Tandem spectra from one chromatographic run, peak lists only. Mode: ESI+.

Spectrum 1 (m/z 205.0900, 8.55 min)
107.119(0.036)
133.126(0.024)
135.133(0.038)
143.131(0.012)
145.100(0.200)
146.088(0.017)
147.162(0.147)
149.066(1.000)
159.105(0.049)
163.199(0.295)
164.036(0.096)
169.209(0.016)
177.212(0.240)
187.143(0.538)
190.088(0.054)

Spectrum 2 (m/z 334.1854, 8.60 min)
99.131(0.185)
101.132(0.287)
111.116(0.135)
113.122(0.140)
115.133(0.190)
119.156(0.041)
123.147(0.170)
125.165(0.105)
137.161(0.086)
143.124(0.084)
149.119(0.152)
157.186(0.240)
164.126(0.043)
165.202(0.039)
169.077(0.252)
171.169(0.347)
177.204(0.071)
204.085(0.046)
206.244(0.051)
219.086(0.120)
221.174(0.052)
225.181(0.068)
229.253(0.042)
241.253(0.049)
243.173(0.105)
257.142(0.116)
258.877(0.062)
267.268(0.044)
271.287(0.067)
274.207(0.137)
276.311(0.047)
283.344(0.049)
298.202(0.069)
299.235(0.097)
316.159(0.793)
317.184(1.000)

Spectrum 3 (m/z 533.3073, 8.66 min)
123.122(0.042)
179.138(0.035)
219.197(0.033)
251.247(0.049)
297.330(0.035)
319.339(0.045)
327.224(0.034)
333.105(0.036)
343.304(0.040)
345.140(0.069)
347.294(0.056)
377.291(0.034)
387.311(0.047)
391.266(0.040)
402.312(0.042)
403.266(0.171)
417.434(0.047)
419.333(0.066)
431.343(0.045)
433.328(0.059)
445.409(0.176)
449.210(0.038)
459.220(0.077)
471.458(0.116)
473.354(0.256)
475.334(0.131)
477.318(0.066)
489.389(0.096)
497.474(0.119)
498.324(0.064)
514.549(0.196)
515.510(1.000)
516.512(0.232)
518.428(0.031)
522.055(0.031)
524.855(0.224)

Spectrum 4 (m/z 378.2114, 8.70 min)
97.044(0.645)
99.114(0.806)
113.083(0.558)
115.157(0.516)
117.114(0.083)
123.144(0.426)
125.111(0.241)
129.082(0.138)
141.156(0.364)
142.185(0.219)
155.098(0.162)
157.106(0.533)
161.161(0.090)
163.109(0.084)
165.147(0.120)
204.207(0.081)
213.156(0.099)
231.106(0.150)
248.102(0.560)
251.777(0.110)
273.165(0.091)
277.175(0.094)
289.281(0.125)
290.329(0.159)
291.268(0.074)
304.178(0.084)
317.984(0.223)
318.982(0.142)
320.367(0.148)
335.413(0.082)
336.394(0.084)
342.396(0.139)
343.214(0.224)
349.813(0.083)
360.283(1.000)
361.178(0.812)

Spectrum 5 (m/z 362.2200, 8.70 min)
91.054(0.011)
119.086(1.000)
120.089(0.583)
121.092(0.019)
240.269(0.155)
241.272(0.276)
242.271(0.013)
242.288(0.015)
243.288(0.043)

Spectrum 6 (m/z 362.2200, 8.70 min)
99.132(0.026)
111.127(0.014)
119.101(0.778)
120.106(0.503)
121.127(0.020)
123.122(0.016)
232.292(0.013)
241.306(1.000)
287.153(0.012)
302.250(0.012)
326.278(0.016)
327.205(0.014)
343.356(0.019)
344.351(0.056)
345.284(0.091)

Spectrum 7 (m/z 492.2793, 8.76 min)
109.073(0.083)
113.013(0.127)
115.078(0.113)
123.110(0.261)
131.092(0.070)
137.130(0.069)
139.080(0.078)
155.149(0.116)
157.021(0.160)
169.161(0.065)
171.181(0.067)
225.182(0.083)
248.236(0.159)
307.120(0.077)
335.340(0.086)
345.251(0.073)
362.342(0.338)
363.231(0.070)
403.488(0.182)
407.277(0.075)
417.215(0.149)
418.410(0.102)
419.238(0.071)
429.460(0.069)
430.383(0.152)
431.470(0.161)
432.408(0.188)
434.400(0.160)
445.316(0.137)
456.530(0.124)
457.395(0.257)
473.425(1.000)
474.386(0.775)
475.372(0.702)
477.330(0.073)
484.046(0.127)

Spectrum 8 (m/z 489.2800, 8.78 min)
123.090(0.067)
151.176(0.032)
169.174(0.040)
177.171(0.032)
209.257(0.036)
265.240(0.055)
269.206(0.034)
271.174(0.033)
317.328(0.037)
328.185(0.039)
345.142(0.055)
351.346(0.031)
359.303(0.082)
375.294(0.048)
377.178(0.092)
389.287(0.051)
391.228(0.037)
401.279(0.158)
415.339(0.056)
417.323(0.032)
427.401(0.034)
428.679(0.031)
429.378(0.168)
431.290(0.089)
433.327(0.080)
443.532(0.087)
445.503(0.045)
447.149(0.049)
453.302(0.144)
454.420(0.062)
459.326(0.038)
461.387(0.032)
470.367(0.125)
471.398(1.000)
472.270(0.338)
480.846(0.255)

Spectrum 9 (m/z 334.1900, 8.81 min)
88.973(0.048)
101.066(0.563)
109.125(0.189)
111.148(0.151)
113.094(0.309)
115.121(0.286)
123.155(0.216)
125.110(0.097)
131.137(0.102)
141.156(0.279)
145.075(0.060)
149.116(0.354)
155.187(0.082)
167.207(0.145)
169.201(0.390)
171.135(0.226)
173.182(0.070)
178.152(0.048)
181.180(0.082)
183.217(0.085)
191.201(0.049)
195.198(0.059)
203.161(0.068)
205.158(0.053)
215.059(0.129)
218.094(0.055)
260.198(0.065)
261.241(0.053)
271.242(0.226)
274.229(0.258)
276.183(0.059)
298.149(0.104)
299.248(0.224)
306.285(0.157)
316.217(1.000)
317.258(0.811)

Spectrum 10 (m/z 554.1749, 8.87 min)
181.235(0.053)
192.125(0.040)
223.231(0.067)
239.259(0.042)
247.026(0.061)
249.297(0.051)
253.234(0.053)
254.259(0.040)
263.328(0.044)
267.188(0.111)
309.248(0.046)
310.375(0.057)
323.323(0.056)
350.336(0.040)
365.368(0.074)
371.118(1.000)
371.821(0.088)
381.241(0.069)
398.319(0.058)
408.312(0.065)
409.321(0.039)
423.173(0.096)
433.094(0.059)
439.262(0.073)
448.534(0.039)
453.433(0.079)
465.383(0.073)
466.459(0.041)
493.563(0.136)
494.441(0.157)
496.568(0.114)
507.555(0.042)
519.219(0.361)
535.253(0.223)
536.544(0.345)
537.403(0.897)

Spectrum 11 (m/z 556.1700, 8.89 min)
137.032(0.084)
223.228(0.060)
276.929(0.079)
281.188(0.086)
295.187(0.106)
309.137(0.096)
311.174(0.096)
325.222(0.115)
352.926(0.087)
355.282(0.058)
369.216(0.072)
371.177(0.279)
372.209(0.130)
373.133(0.235)
379.316(0.066)
385.348(0.072)
425.292(0.146)
435.439(0.062)
462.463(0.058)
463.421(0.073)
467.160(0.152)
479.365(0.070)
495.283(0.114)
496.326(0.155)
497.379(0.194)
511.446(0.068)
519.370(0.069)
520.479(0.108)
521.379(0.094)
523.529(0.062)
525.073(0.065)
537.581(0.241)
538.473(0.383)
539.527(1.000)
546.885(0.164)
547.530(0.353)

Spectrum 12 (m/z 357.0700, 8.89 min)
91.057(0.016)
227.215(0.009)
248.974(0.010)
266.780(0.010)
266.998(0.103)
267.999(0.158)
268.996(0.300)
269.978(0.013)
270.976(0.029)
280.790(0.010)
285.010(0.374)
286.010(0.455)
287.007(0.868)
340.036(0.011)
341.037(0.038)
357.068(1.000)

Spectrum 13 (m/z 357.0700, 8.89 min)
109.098(0.017)
123.126(0.027)
137.138(0.025)
164.097(0.015)
181.116(0.015)
183.039(0.042)
200.250(0.015)
209.177(0.035)
211.115(0.017)
224.984(0.024)
245.126(0.019)
251.272(0.013)
252.197(0.012)
255.151(0.017)
267.089(0.215)
268.080(0.445)
269.038(1.000)
269.918(0.048)
271.096(0.099)
280.896(0.010)
283.330(0.036)
285.148(0.221)
286.057(0.151)
287.044(0.548)
293.160(0.030)
294.322(0.035)
297.187(0.016)
311.308(0.089)
312.344(0.011)
315.389(0.026)
321.316(0.022)
323.340(0.020)
325.394(0.018)
339.295(0.142)
340.270(0.076)
341.111(0.103)

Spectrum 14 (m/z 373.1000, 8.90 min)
106.005(0.019)
149.044(0.037)
224.815(0.018)
228.197(0.018)
262.775(0.020)
266.997(0.089)
267.999(0.052)
268.997(0.315)
270.974(0.048)
283.047(0.059)
283.263(0.499)
284.267(0.096)
285.010(0.258)
286.010(0.168)
287.007(1.000)
288.778(0.019)
301.059(0.058)
306.922(0.020)
311.699(0.017)
312.174(0.021)
341.037(0.034)
357.068(0.881)

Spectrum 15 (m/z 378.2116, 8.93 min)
93.124(0.045)
95.096(0.051)
97.017(0.238)
99.096(0.462)
101.096(0.110)
109.125(0.111)
113.152(0.222)
115.042(0.327)
121.135(0.093)
125.106(0.091)
137.158(0.049)
139.157(0.086)
157.171(0.151)
177.161(0.063)
179.185(0.056)
181.192(0.047)
191.153(0.042)
195.232(0.057)
205.242(0.051)
207.116(0.041)
220.279(0.039)
231.058(0.067)
237.210(0.043)
248.305(0.171)
289.305(0.093)
290.300(0.041)
315.201(0.076)
318.297(0.131)
319.392(0.117)
320.359(0.085)
334.248(0.090)
342.160(0.096)
347.399(0.040)
359.278(0.442)
360.319(1.000)
361.197(0.471)

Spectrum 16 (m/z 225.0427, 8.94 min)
111.141(0.011)
115.158(0.028)
119.110(0.031)
121.141(0.020)
137.007(0.109)
141.097(0.038)
151.182(0.041)
152.887(0.020)
154.178(0.015)
157.205(0.029)
162.157(0.014)
165.181(0.163)
167.207(0.068)
169.214(0.016)
179.185(0.293)
180.184(0.014)
183.180(0.238)
189.108(0.150)
193.219(0.023)
195.129(0.025)
196.224(0.018)
197.225(0.124)
207.167(1.000)
208.101(0.084)
209.016(0.670)
210.105(0.024)
211.040(0.119)

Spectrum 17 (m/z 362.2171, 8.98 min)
97.069(0.139)
99.133(0.227)
113.127(0.185)
115.068(0.128)
119.090(0.129)
123.142(0.098)
135.114(0.029)
137.143(0.050)
138.975(0.066)
141.139(0.050)
151.178(0.034)
157.118(0.132)
169.125(0.043)
179.215(0.058)
181.198(0.059)
185.187(0.035)
204.192(0.031)
208.164(0.026)
215.211(0.064)
232.089(0.064)
240.306(0.068)
245.153(0.040)
257.215(0.029)
271.284(0.031)
288.266(0.064)
295.249(0.078)
302.063(0.058)
303.114(0.043)
316.307(0.039)
317.734(0.029)
320.197(0.032)
327.212(0.185)
334.383(0.029)
344.371(0.447)
345.211(1.000)
346.091(0.026)

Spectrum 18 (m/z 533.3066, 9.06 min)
123.141(0.067)
169.168(0.035)
255.124(0.038)
271.185(0.038)
272.879(0.035)
291.298(0.040)
311.257(0.034)
327.172(0.040)
333.327(0.034)
343.330(0.051)
361.223(0.054)
375.256(0.076)
401.241(0.049)
403.252(0.177)
405.488(0.041)
413.227(0.047)
415.374(0.042)
419.356(0.070)
433.391(0.055)
445.474(0.253)
455.409(0.034)
459.431(0.096)
472.434(0.046)
473.258(0.285)
474.443(0.052)
475.376(0.182)
487.414(0.088)
489.323(0.095)
491.311(0.037)
497.504(0.079)
498.403(0.088)
514.573(0.195)
515.444(1.000)
516.338(0.185)
521.830(0.040)
524.911(0.156)

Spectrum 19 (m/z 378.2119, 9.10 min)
95.122(0.180)
97.116(0.368)
101.071(0.275)
109.133(0.161)
111.113(0.301)
113.057(0.420)
115.098(0.496)
119.108(0.079)
121.052(0.083)
123.136(0.259)
124.061(0.084)
137.180(0.178)
141.111(0.581)
155.115(0.117)
157.157(0.294)
159.030(0.082)
171.127(0.078)
191.245(0.081)
195.215(0.111)
221.161(0.128)
231.180(0.140)
248.112(0.396)
280.138(0.077)
301.280(0.099)
311.127(0.095)
318.331(0.103)
319.382(0.086)
320.273(0.139)
331.320(0.121)
332.332(0.090)
336.247(0.077)
342.264(0.206)
343.171(0.226)
359.294(0.526)
360.247(1.000)
361.275(0.747)

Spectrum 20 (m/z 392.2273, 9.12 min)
97.030(0.136)
99.109(0.189)
101.080(0.092)
109.127(0.106)
111.053(0.116)
113.131(0.281)
115.140(0.101)
123.069(0.121)
125.061(0.106)
127.167(0.116)
149.024(0.263)
150.000(0.134)
151.178(0.058)
157.144(0.098)
167.010(0.100)
167.991(0.061)
169.177(0.095)
171.096(0.064)
262.230(0.074)
279.267(0.133)
280.280(0.132)
304.350(0.058)
315.254(0.054)
325.299(0.054)
329.122(0.157)
332.227(0.158)
333.332(0.078)
341.329(0.091)
345.308(0.064)
346.373(0.125)
349.674(0.067)
355.934(0.082)
357.214(0.244)
373.270(0.340)
374.305(1.000)
375.186(0.635)

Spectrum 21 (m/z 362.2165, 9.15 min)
95.118(0.047)
97.094(0.151)
99.080(0.219)
109.138(0.097)
113.056(0.147)
119.147(0.036)
123.155(0.104)
125.134(0.039)
141.172(0.038)
149.150(0.030)
152.982(0.026)
157.130(0.106)
171.125(0.028)
180.194(0.036)
187.119(0.027)
199.252(0.032)
205.225(0.041)
215.272(0.037)
221.141(0.026)
227.265(0.044)
232.273(0.109)
234.033(0.029)
242.247(0.031)
245.212(0.025)
271.243(0.036)
285.283(0.043)
287.124(0.027)
295.304(0.056)
299.127(0.044)
302.301(0.086)
326.346(0.078)
327.289(0.158)
334.179(0.037)
343.421(0.093)
344.339(0.299)
345.229(1.000)

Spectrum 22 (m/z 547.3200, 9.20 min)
123.094(0.040)
257.271(0.033)
285.197(0.027)
302.358(0.028)
305.312(0.036)
313.341(0.028)
320.826(0.033)
341.199(0.033)
359.214(0.027)
361.231(0.056)
375.300(0.032)
387.201(0.038)
391.401(0.026)
403.174(0.043)
415.208(0.056)
417.213(0.200)
433.515(0.050)
443.357(0.041)
447.284(0.030)
459.422(0.106)
470.459(0.038)
471.333(0.039)
473.424(0.040)
485.581(0.092)
487.331(1.000)
488.358(0.376)
489.352(0.097)
502.519(0.033)
503.461(0.058)
511.274(0.095)
512.399(0.083)
527.863(0.030)
528.649(0.178)
529.494(0.906)
530.388(0.315)
538.231(0.048)

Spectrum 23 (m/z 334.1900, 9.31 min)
87.096(0.052)
97.080(0.389)
101.069(0.412)
112.059(0.062)
113.134(0.297)
123.086(0.192)
125.115(0.050)
127.169(0.053)
131.124(0.103)
137.172(0.066)
149.136(0.244)
153.194(0.057)
155.174(0.140)
157.188(0.104)
167.144(0.079)
171.172(0.288)
173.120(0.056)
180.205(0.061)
204.117(0.096)
213.253(0.049)
220.172(0.069)
221.072(0.049)
243.090(0.079)
257.280(0.071)
265.254(0.055)
271.321(0.082)
274.261(0.298)
275.166(0.057)
278.181(0.084)
289.260(0.052)
292.264(0.052)
298.251(0.171)
299.185(0.164)
315.337(0.060)
316.293(0.936)
317.187(1.000)

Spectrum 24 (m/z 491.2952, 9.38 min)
99.108(0.066)
110.980(0.104)
115.129(0.112)
121.029(0.071)
123.157(0.192)
127.110(0.082)
139.124(0.092)
141.095(0.122)
153.115(0.104)
157.090(0.150)
181.129(0.100)
195.147(0.071)
248.199(0.137)
301.112(0.063)
304.274(0.066)
319.351(0.077)
321.329(0.064)
362.271(0.500)
377.274(0.070)
392.359(0.077)
403.376(0.211)
404.347(0.120)
417.350(0.063)
425.296(0.085)
430.409(0.105)
431.398(0.111)
432.376(0.372)
433.444(0.193)
434.445(0.064)
457.329(0.180)
473.461(0.832)
474.430(1.000)
475.285(0.517)
477.432(0.065)
483.362(0.371)
484.015(0.074)

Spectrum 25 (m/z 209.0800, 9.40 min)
99.075(0.010)
109.091(0.013)
113.062(0.028)
133.090(0.010)
137.059(0.013)
139.117(0.020)
149.055(0.949)
151.076(0.095)
153.186(0.046)
163.195(0.070)
165.149(0.014)
167.056(0.527)
173.171(0.024)
181.031(0.032)
191.096(1.000)

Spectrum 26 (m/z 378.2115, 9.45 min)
85.074(0.112)
95.130(0.181)
97.106(0.308)
99.130(0.451)
101.102(0.116)
109.129(0.080)
111.133(0.123)
115.157(0.381)
117.057(0.054)
123.140(0.300)
131.108(0.104)
137.140(0.167)
139.127(0.074)
157.119(0.250)
159.120(0.055)
169.144(0.066)
171.068(0.075)
174.213(0.075)
185.100(0.079)
197.120(0.050)
203.161(0.060)
231.094(0.124)
248.196(0.236)
287.259(0.061)
301.366(0.050)
315.390(0.058)
318.297(0.178)
320.247(0.107)
327.246(0.096)
332.195(0.113)
334.201(0.050)
343.271(0.143)
354.830(0.091)
359.415(0.282)
360.283(1.000)
361.227(0.676)

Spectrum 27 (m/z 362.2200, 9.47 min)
91.058(0.073)
97.097(0.092)
109.078(0.045)
111.146(0.033)
113.051(0.159)
115.131(0.045)
149.097(0.029)
153.134(0.026)
157.081(0.137)
160.968(0.031)
165.154(0.039)
169.150(0.027)
171.139(0.054)
181.064(0.060)
189.119(0.033)
211.157(0.023)
225.144(0.021)
227.125(0.026)
232.222(0.052)
246.199(0.027)
259.131(0.039)
269.290(0.257)
270.310(0.042)
271.263(0.035)
281.130(0.028)
285.271(0.021)
295.248(0.033)
299.258(0.026)
302.175(0.038)
306.190(0.020)
311.074(0.022)
317.359(0.019)
320.305(0.031)
327.218(0.120)
344.337(0.208)
345.216(1.000)

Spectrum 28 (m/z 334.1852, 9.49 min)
99.076(0.391)
109.123(0.187)
113.077(0.247)
115.095(0.310)
122.160(0.057)
123.142(0.214)
127.147(0.056)
131.161(0.074)
139.178(0.120)
141.093(0.086)
149.150(0.265)
155.158(0.088)
157.045(0.202)
169.114(0.369)
173.070(0.060)
187.046(0.049)
204.158(0.142)
208.156(0.066)
215.271(0.154)
216.152(0.049)
220.248(0.100)
243.239(0.053)
257.257(0.066)
258.221(0.051)
259.245(0.105)
269.146(0.054)
271.206(0.059)
274.253(0.158)
276.155(0.050)
288.310(0.050)
292.232(0.054)
298.281(0.120)
299.254(0.180)
315.390(0.076)
316.320(0.698)
317.163(1.000)

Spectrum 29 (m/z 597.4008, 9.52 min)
97.064(0.017)
123.041(0.102)
132.939(0.016)
137.057(0.048)
163.111(0.019)
165.090(0.018)
179.068(0.024)
179.105(0.016)
181.084(0.045)
183.063(0.021)
193.084(0.027)
195.099(0.050)
209.078(0.044)
219.174(1.000)
221.117(0.028)
223.094(0.036)
237.109(0.066)
251.123(0.024)
253.103(0.015)
255.117(0.017)
261.856(0.015)
267.119(0.039)
281.136(0.017)
287.159(0.015)
295.151(0.052)
307.152(0.019)
309.169(0.021)
325.129(0.017)
339.177(0.019)
351.171(0.027)
353.152(0.028)
367.174(0.017)
381.184(0.015)
409.186(0.024)
451.918(0.016)
467.226(0.026)

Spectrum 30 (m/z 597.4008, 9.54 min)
195.145(0.013)
203.215(0.023)
209.181(0.012)
219.186(1.000)
219.804(0.027)
253.129(0.013)
263.201(0.011)
295.152(0.019)
309.209(0.017)
311.200(0.012)
339.280(0.012)
351.256(0.014)
353.277(0.019)
365.306(0.017)
367.196(0.019)
369.309(0.010)
393.117(0.012)
409.317(0.022)
423.337(0.012)
425.378(0.013)
439.382(0.011)
465.337(0.017)
467.281(0.045)
479.428(0.014)
481.407(0.013)
509.466(0.028)
521.269(0.028)
523.422(0.026)
524.391(0.032)
536.788(0.013)
537.524(0.036)
539.319(0.044)
562.519(0.013)
578.276(0.030)
579.445(0.093)
580.395(0.104)

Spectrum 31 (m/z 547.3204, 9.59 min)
123.023(0.034)
181.154(0.025)
195.174(0.032)
245.291(0.026)
255.169(0.025)
269.107(0.026)
285.297(0.026)
293.126(0.028)
295.231(0.032)
325.285(0.031)
347.193(0.027)
361.079(0.051)
377.433(0.028)
385.231(0.027)
401.414(0.031)
415.318(0.028)
417.259(0.182)
419.375(0.032)
431.326(0.031)
433.369(0.049)
443.349(0.034)
459.372(0.113)
471.341(0.054)
473.304(0.041)
475.413(0.029)
485.388(0.042)
487.263(0.133)
488.373(0.028)
489.346(0.090)
501.436(0.078)
503.426(0.061)
511.444(0.060)
512.402(0.064)
528.422(0.119)
529.397(1.000)
530.421(0.384)

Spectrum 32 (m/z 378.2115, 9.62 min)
87.028(0.049)
99.064(0.586)
107.107(0.070)
109.143(0.079)
111.117(0.248)
113.149(0.198)
115.140(0.385)
123.119(0.184)
125.124(0.106)
131.007(0.056)
137.180(0.185)
141.148(0.354)
151.179(0.055)
155.164(0.093)
156.973(0.323)
163.194(0.062)
205.247(0.055)
231.255(0.051)
248.200(0.337)
273.170(0.071)
280.210(0.049)
287.296(0.138)
298.352(0.050)
305.331(0.047)
314.166(0.054)
317.672(0.067)
318.302(0.082)
320.355(0.089)
327.395(0.065)
336.323(0.082)
342.389(0.095)
343.308(0.246)
350.282(0.079)
359.313(0.424)
360.304(1.000)
361.252(0.479)

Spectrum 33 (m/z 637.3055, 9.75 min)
315.102(0.031)
337.066(0.224)
363.190(0.049)
393.110(0.649)
393.747(0.028)
413.132(0.087)
449.219(0.064)
469.170(0.164)
525.229(0.228)
581.320(1.000)
619.479(0.036)

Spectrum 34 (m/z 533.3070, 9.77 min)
213.136(0.044)
255.224(0.046)
269.161(0.042)
333.153(0.049)
335.363(0.041)
343.285(0.055)
345.337(0.058)
347.234(0.071)
359.344(0.041)
365.360(0.041)
391.345(0.043)
403.330(0.161)
419.397(0.059)
429.312(0.063)
431.524(0.045)
433.287(0.092)
445.405(0.203)
456.435(0.052)
457.320(0.062)
459.387(0.092)
461.439(0.039)
471.489(0.044)
473.355(0.261)
475.400(0.140)
477.444(0.043)
487.522(0.074)
489.427(0.056)
491.339(0.057)
496.527(0.060)
498.446(0.050)
501.282(0.064)
514.671(0.195)
515.556(1.000)
516.371(0.294)
524.283(0.059)
525.058(0.210)

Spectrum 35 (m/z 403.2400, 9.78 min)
123.118(0.072)
179.118(0.042)
197.135(0.046)
203.166(0.036)
205.224(0.035)
223.145(0.032)
233.263(0.044)
255.143(0.064)
263.211(0.047)
269.301(0.088)
271.267(0.067)
273.190(0.054)
281.258(0.033)
283.270(1.000)
284.299(0.335)
287.240(0.043)
289.142(0.033)
291.165(0.032)
311.349(0.050)
315.235(0.051)
326.184(0.039)
328.299(0.038)
329.271(0.204)
343.150(0.112)
345.248(0.159)
347.168(0.150)
349.255(0.034)
357.260(0.074)
359.276(0.057)
361.256(0.083)
367.341(0.062)
368.300(0.086)
375.241(0.091)
384.227(0.150)
385.335(0.685)
386.308(0.377)

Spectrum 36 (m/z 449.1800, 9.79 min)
99.121(0.017)
117.047(0.019)
123.147(0.016)
141.123(0.014)
146.989(0.121)
151.172(0.023)
165.020(0.044)
169.148(0.014)
197.107(0.043)
212.978(0.025)
219.117(0.012)
239.141(0.013)
243.001(1.000)
277.269(0.019)
291.156(0.019)
299.187(0.019)
318.143(0.013)
319.235(0.018)
335.357(0.014)
347.365(0.013)
349.286(0.014)
361.186(0.059)
371.348(0.020)
375.334(0.013)
387.417(0.017)
389.311(0.063)
391.276(0.040)
393.146(0.030)
395.417(0.012)
403.416(0.025)
407.164(0.012)
413.199(0.046)
417.187(0.254)
430.373(0.040)
431.348(0.240)
432.318(0.039)

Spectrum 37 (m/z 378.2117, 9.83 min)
95.122(0.070)
97.128(0.307)
98.048(0.054)
99.129(0.493)
101.130(0.254)
109.129(0.146)
111.125(0.358)
113.090(0.321)
114.143(0.130)
115.115(0.437)
123.139(0.309)
131.049(0.074)
137.139(0.185)
139.079(0.104)
141.167(0.197)
157.095(0.301)
159.189(0.137)
171.190(0.119)
181.165(0.142)
191.208(0.068)
195.212(0.082)
223.210(0.101)
231.116(0.070)
248.190(0.323)
283.260(0.072)
290.362(0.072)
291.738(0.059)
295.281(0.074)
318.319(0.114)
320.213(0.100)
322.206(0.078)
334.201(0.063)
342.246(0.131)
343.265(0.110)
360.320(1.000)
361.226(0.505)

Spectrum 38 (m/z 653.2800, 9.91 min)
99.026(0.012)
329.097(0.091)
369.183(0.061)
385.160(0.035)
409.063(0.078)
447.169(0.019)
485.095(0.018)
541.157(0.360)
597.219(1.000)
653.282(0.741)

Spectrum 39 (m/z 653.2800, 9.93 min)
329.150(0.026)
369.195(0.148)
385.267(0.019)
447.209(0.047)
541.162(0.119)
597.253(1.000)
598.068(0.017)
635.483(0.017)

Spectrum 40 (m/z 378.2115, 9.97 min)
85.103(0.206)
95.114(0.294)
99.116(0.680)
101.136(0.452)
109.133(0.089)
111.152(0.425)
113.102(0.343)
115.052(0.488)
123.147(0.606)
137.179(0.114)
141.153(0.412)
142.083(0.147)
147.059(0.082)
155.169(0.206)
157.088(0.334)
164.117(0.078)
167.178(0.074)
171.119(0.141)
177.211(0.093)
191.141(0.104)
194.242(0.082)
231.167(0.203)
247.277(0.092)
248.166(0.448)
250.298(0.072)
289.348(0.096)
290.284(0.090)
298.368(0.081)
315.377(0.129)
318.282(0.273)
320.360(0.103)
332.296(0.134)
334.216(0.091)
343.209(0.297)
360.356(1.000)
361.246(0.526)

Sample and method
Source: Homo sapiens
MS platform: LTQ Orbitrap Velos
Method: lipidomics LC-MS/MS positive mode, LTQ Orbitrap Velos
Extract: chloroform/methanol lipid phase (MPLEx)
Time: 0 h
Material: hepatocarcinoma cell line cells
Treatment: mock infection (no virus)
Study: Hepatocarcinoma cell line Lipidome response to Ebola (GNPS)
